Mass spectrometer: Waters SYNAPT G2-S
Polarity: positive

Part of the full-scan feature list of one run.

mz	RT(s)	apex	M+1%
540.240	860	4.4e2	-
1002.595	860	4.4e2	-
382.202	860	3.0e2	-
614.171	860	2.9e2	-
503.301	860	2.3e2	-
524.274	860	4.5e2	-
526.250	860	4.0e2	-
251.617	860	3.8e2	-
173.131	860	2.7e2	-
115.958	860	2.6e2	-
540.258	860	3.4e2	-
459.588	860	2.5e2	-
591.246	861	4.6e2	-
611.169	861	3.5e2	-
560.227	861	2.7e2	-
131.929	861	2.4e2	-
596.206	861	2.4e2	39
126.021	861	2.4e2	-
340.270	861	2.9e2	-
1059.528	861	2.7e2	-
464.304	861	2.2e2	-
1043.550	862	2.7e2	-
612.168	862	2.5e2	-
520.240	862	3.9e2	-
1054.551	862	2.8e2	-
484.295	863	3.9e2	-
136.061	863	2.7e2	-
529.319	864	3.2e2	-
517.194	864	2.7e2	-
505.275	865	3.1e2	-
540.253	865	4.4e2	31
126.970	865	2.5e2	-
502.305	865	3.9e2	-
1021.574	865	2.7e2	-
490.329	865	4.7e2	-
437.471	865	4.2e2	-
125.985	865	3.2e2	-
428.031	865	2.4e2	-
611.172	866	2.8e2	-
396.284	866	2.7e2	-
